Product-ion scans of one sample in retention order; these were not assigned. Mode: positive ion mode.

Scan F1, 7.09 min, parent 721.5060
# m/z,height
135.0043,57
146.9837,168
184.0769,127
186.9872,52
288.9039,53
421.2972,55
437.1631,51
443.3006,55
542.5053,199
546.3459,98
593.2735,68
666.4189,61
721.4978,999

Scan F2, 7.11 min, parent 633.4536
# m/z,height
98.9869,21
184.0710,120
200.2298,19
226.9497,76
301.1445,21
304.8921,19
324.1432,18
413.1956,19
437.1664,18
455.3689,21
456.3050,19
491.3374,20
633.4540,999

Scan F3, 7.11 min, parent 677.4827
# m/z,height
135.0013,46
197.0476,56
200.9536,137
262.1553,38
264.2634,73
277.0606,38
300.0930,42
336.9283,52
677.4848,999

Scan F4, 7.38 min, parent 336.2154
# m/z,height
197.0792,32
222.0729,29
228.1059,27
236.0888,85
253.1267,143
254.1462,37
258.1515,38
264.1283,50
304.1431,34
304.1891,73
321.2879,31
336.2164,999

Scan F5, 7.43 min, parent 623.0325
# m/z,height
290.9260,71
331.9537,145
333.9542,76
351.9599,115
393.9635,184
413.9760,218
415.9655,107
455.9861,210
475.9902,252
477.9841,396
540.0031,999
541.0103,104
558.0105,308
623.0344,964

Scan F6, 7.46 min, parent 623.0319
# m/z,height
331.9532,83
351.9627,100
353.9559,83
393.9702,276
413.9792,183
415.9724,116
455.9873,224
457.9806,71
475.9909,276
477.9870,330
540.0057,999
541.0050,119
558.0162,289
623.0309,751

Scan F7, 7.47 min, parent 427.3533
# m/z,height
95.0877,66
149.0963,134
157.1143,76
163.1123,80
165.0885,999
171.1189,72
175.1111,100
176.1171,94
177.0896,180
191.1029,344
201.1182,109
203.1106,93
205.1207,119
301.2146,127

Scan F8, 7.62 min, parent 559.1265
# m/z,height
158.9645,57
256.1145,33
311.3093,30
355.1753,32
386.3090,32
387.2344,30
559.1299,999

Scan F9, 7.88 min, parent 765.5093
# m/z,height
146.9803,214
184.0753,341
226.9568,213
514.4587,859
515.4471,202
516.4578,142
625.5143,101
638.3289,87
638.4496,999
639.4595,412
640.4740,115
697.5155,761
698.5282,360
699.5226,100

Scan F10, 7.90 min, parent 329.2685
# m/z,height
98.9851,51
125.0009,42
178.0430,21
184.0294,30
184.0737,999
185.0753,42
198.0510,21
228.2311,37
247.2533,24
250.2485,28
264.2677,547
265.2705,124
327.0669,21

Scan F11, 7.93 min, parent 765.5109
# m/z,height
146.9841,195
184.0741,76
226.9597,36
492.4764,56
514.4576,999
515.4644,251
516.4686,47
638.4537,835
639.3829,91
639.4587,324
640.4536,72
697.4453,88
697.5256,428
698.5274,246

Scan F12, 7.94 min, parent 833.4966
# m/z,height
146.9855,248
184.0738,271
226.9534,64
514.4619,726
515.4522,270
516.4611,105
638.4479,999
639.4614,396
640.4611,65
652.5830,74
697.5255,860
698.5251,360
699.5345,92
776.5866,60

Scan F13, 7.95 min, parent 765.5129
# m/z,height
146.9823,303
184.0752,173
226.9500,53
514.4602,894
515.4655,421
516.4647,105
638.4501,999
639.3755,46
639.4556,421
640.4668,110
697.4053,59
697.5255,748
698.5289,333
699.5341,76

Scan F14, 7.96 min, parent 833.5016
# m/z,height
146.9844,261
184.0734,404
226.9475,100
514.4603,805
515.4625,340
516.4706,85
638.4528,943
639.3781,83
639.4536,310
640.4386,95
652.5993,102
697.5206,999
698.4503,89
698.5311,420

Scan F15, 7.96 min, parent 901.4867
# m/z,height
146.9830,55
158.9648,97
226.9545,62
514.4572,323
515.4512,161
516.4700,55
556.8833,54
638.4630,559
639.3896,85
639.4549,192
640.4573,83
697.5232,999
698.5264,297
699.5439,133

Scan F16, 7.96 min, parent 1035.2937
# m/z,height
184.0710,33
514.4550,33
638.2053,30
638.4512,173
639.4392,69
697.2973,49
697.4026,73
697.5267,999
698.5244,394
699.5328,118
700.5285,25
765.5202,26
766.4402,27
833.5029,34

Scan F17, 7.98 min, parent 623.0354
# m/z,height
289.9427,104
331.9571,132
351.9602,104
393.9720,264
413.9732,138
415.9686,180
455.9788,190
475.9939,202
477.9830,403
539.9330,132
540.0034,999
541.0171,108
558.0085,297
623.0336,990

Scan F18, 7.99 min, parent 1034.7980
# m/z,height
198.0843,41
514.4132,46
558.8641,39
638.4617,152
639.4452,82
661.0117,36
697.4276,159
697.5297,999
698.4310,49
698.5275,456
699.4587,59
699.5320,110
765.5134,80
766.5162,35

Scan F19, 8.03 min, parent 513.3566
# m/z,height
184.0743,59
184.8930,61
191.1394,53
226.9540,57
256.2723,168
283.2129,72
283.2484,91
513.3518,999

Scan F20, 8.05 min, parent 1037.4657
# m/z,height
158.9666,83
200.9549,84
216.9182,73
514.4604,159
515.4810,82
638.4520,523
639.4536,267
666.8638,57
697.4084,69
697.5261,999
698.5237,608
699.5253,128
765.5189,56
811.4564,63

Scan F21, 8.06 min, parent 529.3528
# m/z,height
140.0711,58
158.9634,65
184.8932,56
200.9488,134
529.3517,999

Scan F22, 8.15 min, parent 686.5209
# m/z,height
184.0738,999
185.0779,42
252.2668,69
264.2671,674
265.2727,122
282.2777,82
283.2843,23
492.4743,54
493.4848,27

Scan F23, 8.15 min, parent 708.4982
# m/z,height
146.9847,78
184.0745,43
264.2722,24
514.4625,66
528.4709,276
529.4689,60
532.3130,25
532.4686,999
533.3823,26
533.4763,358
534.4736,54
652.4658,188
653.4800,49
708.4974,174

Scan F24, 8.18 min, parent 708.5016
# m/z,height
146.9832,233
184.0756,52
514.4561,56
515.4671,46
528.3656,57
528.4726,815
529.4694,162
532.4666,999
533.3856,44
533.4724,366
534.4819,68
652.4678,496
653.4731,108
708.5046,160

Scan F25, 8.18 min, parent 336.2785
# m/z,height
98.9874,47
107.0803,33
114.0873,32
124.9957,152
154.1303,26
184.0720,999
185.0789,104
242.2374,30
264.2681,639
265.2729,95
278.2863,121
279.2892,31

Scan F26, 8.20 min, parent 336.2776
# m/z,height
124.9822,30
125.0049,75
151.1410,30
153.1085,32
184.0751,999
185.0475,33
185.0710,39
240.2293,28
264.2681,671
265.2491,49
265.2688,52
278.2838,175
279.2839,64
322.3310,29

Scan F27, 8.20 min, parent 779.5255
# m/z,height
146.9810,226
184.0725,491
226.9555,97
370.8815,102
528.4830,864
529.4261,125
529.4806,380
652.4651,999
653.4177,155
653.4675,339
654.4694,123
711.5412,824
712.4431,96
712.5449,303

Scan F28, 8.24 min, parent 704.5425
# m/z,height
146.9834,65
184.0725,999
185.0749,84
186.0741,71
200.9531,87
226.9521,191
514.4568,76
515.4644,81
528.4705,141
532.4758,230
638.4391,117
652.4667,103
697.5189,97
698.5336,65

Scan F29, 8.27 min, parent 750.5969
# m/z,height
170.9986,51
184.0770,155
200.9574,90
216.9328,61
226.9529,143
279.9026,47
301.1423,209
302.1445,51
413.2663,999
414.2675,272
415.2731,83
478.9992,50
638.4016,53
697.5260,66

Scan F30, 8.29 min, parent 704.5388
# m/z,height
146.9829,117
184.0446,150
184.0742,999
200.9528,112
226.9533,373
430.9167,133
514.4724,88
515.4557,85
528.4714,138
532.4136,90
532.4769,140
638.4451,105
652.4686,163
697.5255,114

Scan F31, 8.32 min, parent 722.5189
# m/z,height
158.9622,45
174.9585,80
184.0769,50
200.9458,134
244.9833,52
270.9752,32
310.9376,53
378.9220,58
404.8902,32
528.4751,65
546.4875,999
547.4896,365
548.4898,50
722.5126,250

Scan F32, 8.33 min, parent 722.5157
# m/z,height
158.9652,44
174.9575,32
184.0716,94
200.9497,149
243.9372,37
244.9844,47
310.9359,39
528.4583,42
530.4959,27
542.4879,36
546.4822,999
547.4913,451
548.4904,75
722.5154,158

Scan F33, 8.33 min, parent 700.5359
# m/z,height
146.9836,300
184.0750,595
226.9478,183
264.2673,999
265.2690,223
278.2836,691
282.2771,141
296.2936,166
360.3228,250
514.4609,753
515.4609,269
516.4731,144
638.4457,382
639.4468,228

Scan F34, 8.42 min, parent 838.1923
# m/z,height
146.9832,125
184.0732,632
200.9538,190
226.9543,785
362.9263,227
430.9073,166
640.4496,128
652.4595,145
652.5999,290
653.6026,196
776.5764,256
778.5580,123
778.6104,137
838.1963,999

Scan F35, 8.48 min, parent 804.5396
# m/z,height
128.9505,97
146.9832,111
158.9584,126
184.0743,999
185.0832,79
200.9505,234
226.9504,297
362.9035,74
599.5151,99
621.4893,216
622.4703,83
653.4638,67
746.5101,90
804.5467,112

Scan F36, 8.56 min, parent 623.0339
# m/z,height
226.9570,141
289.9469,174
331.9553,187
351.9588,169
393.9709,266
413.9808,127
415.9739,194
455.9806,197
475.9977,284
477.9921,467
540.0068,999
541.0056,141
558.0200,265
623.0319,843

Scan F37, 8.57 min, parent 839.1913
# m/z,height
146.9810,235
158.9639,186
184.0723,618
226.9520,999
362.9185,344
430.9207,171
501.3427,717
502.3543,217
528.4756,134
652.6020,191
654.5996,141
776.5739,141
837.1993,798
839.2017,577

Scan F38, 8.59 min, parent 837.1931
# m/z,height
158.9627,108
184.0703,227
200.9509,212
226.9494,799
362.9203,280
430.9138,122
501.3297,176
501.3688,235
638.4492,112
652.5962,216
653.6114,128
776.5715,139
778.5935,156
837.1944,999

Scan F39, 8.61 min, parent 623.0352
# m/z,height
200.9512,176
226.9503,100
289.9565,86
309.9515,85
331.9526,129
393.9615,196
413.9746,95
455.9904,102
475.9802,146
477.9870,431
540.0098,999
541.0175,112
558.0234,327
623.0289,683

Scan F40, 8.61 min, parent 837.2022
# m/z,height
146.9844,281
184.0786,211
200.9550,149
226.9517,899
362.9238,203
430.9098,124
501.3555,122
652.5309,119
652.6016,201
653.4982,108
653.5867,114
776.5749,134
835.6718,111
837.1927,999

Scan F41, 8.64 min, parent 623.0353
# m/z,height
226.9515,215
331.9445,133
393.9656,180
395.9644,132
413.9709,258
415.9782,255
455.9904,299
457.9797,114
475.9944,254
477.9837,353
478.9892,108
540.0038,999
558.0131,275
623.0331,779

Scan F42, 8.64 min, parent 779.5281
# m/z,height
146.9671,72
158.9563,72
184.0742,999
200.9515,162
226.9501,190
232.9137,75
242.9502,72
528.4720,200
529.4702,79
652.4084,85
652.4608,124
653.4664,122
711.5401,159
712.5526,70

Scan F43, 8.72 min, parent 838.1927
# m/z,height
146.9810,184
158.9628,182
184.0749,233
200.9533,166
208.0021,95
226.9525,999
336.9260,90
362.9216,309
430.9090,192
652.5997,161
653.6078,97
776.5872,162
777.5997,94
835.6550,95

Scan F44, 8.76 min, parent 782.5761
# m/z,height
158.9600,81
174.9529,71
184.0729,999
185.0779,143
200.9507,153
216.9153,66
226.9490,110
310.9320,77
336.9312,65
378.9084,74
446.9063,68
528.4796,85
529.4698,75
653.4833,63

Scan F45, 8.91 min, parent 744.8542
# m/z,height
135.0028,74
158.9608,70
184.0704,99
200.9030,67
200.9520,999
201.9503,68
216.9257,88
226.9492,182
244.9811,70
320.8708,61
336.9221,229
337.9272,56
342.8742,42
404.8818,70

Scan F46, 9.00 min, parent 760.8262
# m/z,height
135.0042,131
158.9608,173
184.0687,225
200.9559,249
216.9259,508
218.9240,133
226.9266,222
226.9534,999
227.9532,107
286.9677,110
294.9400,90
352.8931,165
362.9263,101
420.8891,128

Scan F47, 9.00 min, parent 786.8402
# m/z,height
146.9856,110
158.9660,140
164.0122,169
174.9594,131
184.0749,999
185.0760,133
200.9519,529
226.9484,358
244.9819,107
270.9749,128
310.9165,130
310.9397,232
378.9223,369
446.9029,108

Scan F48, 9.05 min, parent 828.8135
# m/z,height
135.0027,168
158.9630,113
184.0699,310
200.9548,297
216.9243,338
226.9492,999
294.9512,110
321.8607,87
352.8977,196
362.9020,198
420.8730,113
422.8803,102
430.8948,117
488.8856,138

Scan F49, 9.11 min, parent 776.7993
# m/z,height
135.0072,115
174.9454,98
200.9537,999
207.0630,71
226.9520,552
232.9019,97
302.8968,122
310.9330,118
336.9277,250
362.8731,79
368.8863,110
378.9023,74
528.4711,115
652.4630,184

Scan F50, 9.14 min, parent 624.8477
# m/z,height
158.9620,68
200.9536,44
208.9717,32
216.9228,71
226.9517,201
393.9591,76
455.9885,41
475.9904,58
477.9925,58
540.0082,144
558.0126,73
621.8873,35
622.0282,999
623.0201,122

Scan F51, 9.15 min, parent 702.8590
# m/z,height
106.9719,40
134.9993,41
158.9651,302
184.0749,473
200.9455,117
226.8898,50
226.9512,999
227.9525,83
232.8995,68
294.8614,42
294.9341,72
336.9274,39
362.8481,47
362.9291,66

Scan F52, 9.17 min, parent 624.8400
# m/z,height
158.9617,60
200.9514,49
216.9211,116
226.9522,98
415.9776,52
455.9888,86
457.9776,49
475.9975,50
477.9879,64
539.9856,116
540.0098,163
558.0220,72
622.0281,999
623.0334,185

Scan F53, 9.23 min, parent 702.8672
# m/z,height
158.9649,216
184.0769,111
200.9559,104
216.9242,30
226.8854,36
226.9499,999
227.9410,43
294.8804,31
294.9413,52
328.8987,31
362.9253,113
375.0002,26
417.8767,26
430.9100,68

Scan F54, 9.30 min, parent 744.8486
# m/z,height
135.0065,33
158.9651,89
200.9526,999
201.9608,37
203.0005,35
226.9541,251
268.9310,40
270.9759,73
336.8409,51
336.9223,250
337.9112,51
384.8622,28
386.8347,27
404.9192,96

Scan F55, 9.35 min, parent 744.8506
# m/z,height
135.0017,61
158.9628,63
200.9527,999
201.9545,55
202.9939,56
216.9191,109
218.9174,70
226.9144,46
226.9493,240
270.9722,58
336.9258,394
404.9033,86
430.9174,46
472.9017,80

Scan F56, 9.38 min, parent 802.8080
# m/z,height
134.9998,97
158.9644,344
184.0883,82
200.9527,905
216.9202,116
218.9051,96
226.9516,999
294.9394,193
336.9221,179
352.9160,136
362.9232,167
394.8783,160
430.9124,86
569.3888,85

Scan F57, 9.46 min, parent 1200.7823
# m/z,height
158.9655,76
226.9537,154
294.9383,42
336.9178,59
362.9279,49
447.8899,44
472.9003,37
488.8740,36
583.8685,33
624.8420,32
1197.7338,44
1198.7334,37
1198.7698,35
1200.7809,999

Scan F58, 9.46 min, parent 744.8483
# m/z,height
135.0079,84
184.0749,60
200.9512,999
201.9463,45
216.9214,56
218.9120,56
226.9522,343
268.9350,42
270.9738,106
336.9247,294
337.9360,42
362.9214,47
404.9152,158
568.4530,46

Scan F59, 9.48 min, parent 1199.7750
# m/z,height
158.9610,92
216.9185,42
226.9491,376
270.9650,41
326.9362,37
362.9250,86
420.8864,38
422.8713,41
430.9114,85
624.8469,80
692.8347,44
760.8293,37
858.5283,38
1199.7828,999

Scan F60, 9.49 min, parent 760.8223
# m/z,height
158.9472,106
158.9673,240
184.0977,50
200.9519,187
216.9221,505
218.9204,139
226.9521,999
227.9529,98
294.9255,102
336.9099,54
352.9007,155
354.8981,80
362.9282,187
420.8883,131

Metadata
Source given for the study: animalia
Acquired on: maXis
Preparation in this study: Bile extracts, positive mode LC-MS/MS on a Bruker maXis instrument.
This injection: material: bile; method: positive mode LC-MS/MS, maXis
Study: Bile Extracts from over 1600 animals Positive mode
